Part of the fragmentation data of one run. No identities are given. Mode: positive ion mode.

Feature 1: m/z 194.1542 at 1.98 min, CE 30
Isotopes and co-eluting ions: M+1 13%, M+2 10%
strong (>30%): 194.154
weak (<5%): 98.060 104.071 129.073 135.044

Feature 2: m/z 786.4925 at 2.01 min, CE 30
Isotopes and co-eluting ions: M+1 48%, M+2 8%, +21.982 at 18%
strong (>30%): 306.279
medium (5-30%): 277.180 351.217 383.243
weak (<5%): 137.060 184.074

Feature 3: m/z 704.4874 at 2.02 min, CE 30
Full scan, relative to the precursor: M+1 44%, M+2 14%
strong (>30%): 184.074
medium (5-30%): 86.097 704.487
weak (<5%): 124.999

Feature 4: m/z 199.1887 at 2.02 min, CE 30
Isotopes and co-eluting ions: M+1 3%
strong (>30%): 199.189
weak (<5%): 74.097

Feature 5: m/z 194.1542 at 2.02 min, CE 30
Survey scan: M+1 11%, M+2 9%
strong (>30%): 194.154
weak (<5%): 98.060 104.071 129.073 135.044

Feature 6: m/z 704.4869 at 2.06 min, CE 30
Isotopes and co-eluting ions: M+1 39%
strong (>30%): 184.074
medium (5-30%): 86.097 704.488
weak (<5%): 125.000

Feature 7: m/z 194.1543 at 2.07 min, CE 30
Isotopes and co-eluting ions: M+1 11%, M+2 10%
strong (>30%): 194.154
weak (<5%): 98.060 104.071 129.073 135.044

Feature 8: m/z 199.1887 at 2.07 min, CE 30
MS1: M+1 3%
strong (>30%): 199.189
weak (<5%): 74.096

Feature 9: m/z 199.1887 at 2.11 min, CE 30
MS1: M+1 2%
strong (>30%): 199.189
weak (<5%): 74.097 83.086

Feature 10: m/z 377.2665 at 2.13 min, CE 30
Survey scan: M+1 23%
strong (>30%): 377.266
weak (<5%): 377.154

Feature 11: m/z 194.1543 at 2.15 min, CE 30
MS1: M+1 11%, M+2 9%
strong (>30%): 194.154
weak (<5%): 98.060 104.071 129.073 135.044

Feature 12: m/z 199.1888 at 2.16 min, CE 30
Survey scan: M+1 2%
strong (>30%): 199.189
weak (<5%): 74.097

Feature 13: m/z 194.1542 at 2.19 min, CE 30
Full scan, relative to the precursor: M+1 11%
strong (>30%): 194.154
weak (<5%): 98.060 104.071 129.073 135.044

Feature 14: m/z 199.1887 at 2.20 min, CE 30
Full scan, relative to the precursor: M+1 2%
strong (>30%): 199.189
weak (<5%): 74.096

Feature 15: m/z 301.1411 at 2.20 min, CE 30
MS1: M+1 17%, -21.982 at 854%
strong (>30%): 301.144
weak (<5%): 77.009 127.899 169.987 219.059

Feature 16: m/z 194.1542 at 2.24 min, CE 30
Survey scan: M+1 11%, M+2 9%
strong (>30%): 194.154
weak (<5%): 98.060 104.071 129.073 135.044

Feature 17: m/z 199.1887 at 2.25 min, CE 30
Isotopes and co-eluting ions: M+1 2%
strong (>30%): 199.189
weak (<5%): 74.096 80.948

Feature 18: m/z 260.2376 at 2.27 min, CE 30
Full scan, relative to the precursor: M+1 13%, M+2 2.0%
strong (>30%): 260.238
weak (<5%): 260.096

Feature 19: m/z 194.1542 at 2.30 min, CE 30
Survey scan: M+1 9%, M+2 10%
strong (>30%): 194.154
weak (<5%): 98.060 104.071 129.073 135.044

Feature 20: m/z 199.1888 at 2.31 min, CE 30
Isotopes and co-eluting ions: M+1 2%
strong (>30%): 199.189
weak (<5%): 74.097

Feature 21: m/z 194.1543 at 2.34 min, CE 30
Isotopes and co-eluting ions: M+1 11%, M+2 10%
strong (>30%): 194.154
weak (<5%): 98.060 104.071 129.073 135.044

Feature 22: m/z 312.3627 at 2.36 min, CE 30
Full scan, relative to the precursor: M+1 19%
strong (>30%): 312.363
weak (<5%): 78.087 78.093

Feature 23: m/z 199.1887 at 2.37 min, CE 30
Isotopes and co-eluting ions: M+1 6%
strong (>30%): 199.189
weak (<5%): 74.096

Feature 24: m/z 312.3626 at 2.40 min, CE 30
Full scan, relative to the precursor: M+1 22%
strong (>30%): 312.363
weak (<5%): 78.087 78.092

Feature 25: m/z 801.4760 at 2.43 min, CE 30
strong (>30%): 184.074 801.482
medium (5-30%): 86.097 125.000 185.077 491.262
weak (<5%): 89.049 333.204 551.283

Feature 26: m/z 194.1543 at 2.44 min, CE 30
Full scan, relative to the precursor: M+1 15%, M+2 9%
strong (>30%): 194.154
weak (<5%): 98.060 104.071 129.073 135.044

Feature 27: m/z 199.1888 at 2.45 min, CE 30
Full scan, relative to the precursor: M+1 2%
strong (>30%): 199.189
weak (<5%): 74.097

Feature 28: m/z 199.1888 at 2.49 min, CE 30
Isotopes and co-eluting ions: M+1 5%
strong (>30%): 199.189
weak (<5%): 74.097 100.076

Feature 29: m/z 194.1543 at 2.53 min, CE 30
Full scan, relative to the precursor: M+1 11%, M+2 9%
strong (>30%): 194.154
weak (<5%): 98.060 104.071 129.073 135.044

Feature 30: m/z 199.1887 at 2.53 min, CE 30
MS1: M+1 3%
strong (>30%): 199.189
weak (<5%): 74.097

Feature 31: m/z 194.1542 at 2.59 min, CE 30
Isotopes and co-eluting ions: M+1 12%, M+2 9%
strong (>30%): 194.154
weak (<5%): 98.060 104.071 129.073 135.044

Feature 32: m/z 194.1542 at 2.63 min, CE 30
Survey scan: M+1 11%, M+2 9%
strong (>30%): 194.154
weak (<5%): 98.060 104.071 129.073 135.044

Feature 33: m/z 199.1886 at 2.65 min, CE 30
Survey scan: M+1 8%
strong (>30%): 199.189
weak (<5%): 74.096 100.075

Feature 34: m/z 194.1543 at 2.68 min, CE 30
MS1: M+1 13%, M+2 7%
strong (>30%): 194.154
weak (<5%): 98.060 104.071 129.073 135.044

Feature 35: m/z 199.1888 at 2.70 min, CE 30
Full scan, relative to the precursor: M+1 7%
strong (>30%): 199.189
weak (<5%): 74.097

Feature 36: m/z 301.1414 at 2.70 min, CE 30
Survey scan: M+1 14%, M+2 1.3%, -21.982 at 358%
strong (>30%): 301.142
weak (<5%): 106.065

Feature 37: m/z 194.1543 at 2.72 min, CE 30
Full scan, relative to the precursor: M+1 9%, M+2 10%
strong (>30%): 194.154
weak (<5%): 98.060 104.071 129.073 135.044

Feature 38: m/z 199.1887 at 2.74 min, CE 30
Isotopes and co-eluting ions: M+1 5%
strong (>30%): 199.189
weak (<5%): 74.097

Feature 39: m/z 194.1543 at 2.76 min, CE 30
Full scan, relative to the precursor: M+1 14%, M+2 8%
strong (>30%): 194.154
medium (5-30%): 104.071
weak (<5%): 98.060 129.073 135.044

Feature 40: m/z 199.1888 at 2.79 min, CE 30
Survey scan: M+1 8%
strong (>30%): 199.189
weak (<5%): 74.097 100.076

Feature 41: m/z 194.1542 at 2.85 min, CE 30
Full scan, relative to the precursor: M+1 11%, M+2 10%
strong (>30%): 194.154
weak (<5%): 98.060 104.071 129.072 135.044 176.151

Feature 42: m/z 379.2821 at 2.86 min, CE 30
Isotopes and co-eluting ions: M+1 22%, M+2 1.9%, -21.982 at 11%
strong (>30%): 379.282
weak (<5%): 219.055

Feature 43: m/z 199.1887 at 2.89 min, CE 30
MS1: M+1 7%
strong (>30%): 199.189
weak (<5%): 74.096 100.076

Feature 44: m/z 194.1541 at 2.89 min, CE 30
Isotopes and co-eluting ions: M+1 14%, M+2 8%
strong (>30%): 194.154
weak (<5%): 98.060 104.071 129.073 135.044

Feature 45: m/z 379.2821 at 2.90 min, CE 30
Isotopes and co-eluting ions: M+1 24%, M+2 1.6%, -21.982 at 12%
strong (>30%): 379.282

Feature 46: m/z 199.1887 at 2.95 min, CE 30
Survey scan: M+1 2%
strong (>30%): 199.189
weak (<5%): 74.096 83.086

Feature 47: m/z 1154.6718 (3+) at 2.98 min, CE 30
strong (>30%): 86.097 372.159 390.169 485.243
medium (5-30%): 120.081 261.127 289.121 354.148 373.162 503.252 604.301 836.386 1230.776 1231.272 1304.298 1304.800 1479.870 1480.367

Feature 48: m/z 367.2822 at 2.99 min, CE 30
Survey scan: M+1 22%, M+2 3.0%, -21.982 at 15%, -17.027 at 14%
strong (>30%): 367.282
weak (<5%): 91.816

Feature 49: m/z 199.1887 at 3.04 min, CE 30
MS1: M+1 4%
strong (>30%): 199.189
weak (<5%): 74.097

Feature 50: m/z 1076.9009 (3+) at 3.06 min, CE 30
strong (>30%): 86.097 291.065 376.153 404.149 489.278 503.217 675.358 774.406
medium (5-30%): 159.092 176.038 201.124 358.143 432.257 572.239 590.249 685.322 873.494 1073.609

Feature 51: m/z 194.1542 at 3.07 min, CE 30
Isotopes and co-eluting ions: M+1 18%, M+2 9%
strong (>30%): 194.154
weak (<5%): 98.060 104.071 129.073 135.044

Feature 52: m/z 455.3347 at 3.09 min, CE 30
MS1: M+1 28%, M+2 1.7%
strong (>30%): 455.335
weak (<5%): 113.838

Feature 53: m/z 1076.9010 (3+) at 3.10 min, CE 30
strong (>30%): 86.096 291.065 376.153 404.149 489.278 503.217 675.357 685.322 774.404 873.495
medium (5-30%): 176.038 405.152 432.256 572.238 676.360 775.412 874.498 1073.611

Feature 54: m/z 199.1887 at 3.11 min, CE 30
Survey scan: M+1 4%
strong (>30%): 199.189
weak (<5%): 74.097 100.076

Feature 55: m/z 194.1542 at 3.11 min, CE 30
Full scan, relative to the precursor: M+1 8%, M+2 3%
strong (>30%): 194.154
weak (<5%): 98.060 104.071 129.073 135.044

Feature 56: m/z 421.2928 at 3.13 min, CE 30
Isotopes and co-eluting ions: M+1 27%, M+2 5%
strong (>30%): 421.293
weak (<5%): 339.291

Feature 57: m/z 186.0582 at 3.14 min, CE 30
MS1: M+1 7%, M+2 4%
strong (>30%): 186.058
medium (5-30%): 106.065
weak (<5%): 93.057 168.048

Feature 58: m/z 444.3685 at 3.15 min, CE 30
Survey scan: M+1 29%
strong (>30%): 83.900 219.049 341.179 444.369

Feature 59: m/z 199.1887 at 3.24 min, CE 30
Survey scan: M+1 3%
strong (>30%): 199.189
weak (<5%): 74.097

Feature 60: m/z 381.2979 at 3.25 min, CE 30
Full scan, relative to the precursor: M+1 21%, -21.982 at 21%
strong (>30%): 381.298
weak (<5%): 95.320

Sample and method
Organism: Arabidopsis thaliana
Instrument: Thermo Q Exactive HF hybrid Orbitrap
Sample: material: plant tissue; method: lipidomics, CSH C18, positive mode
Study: Arabidopsis Nit1 knockout metabolomics
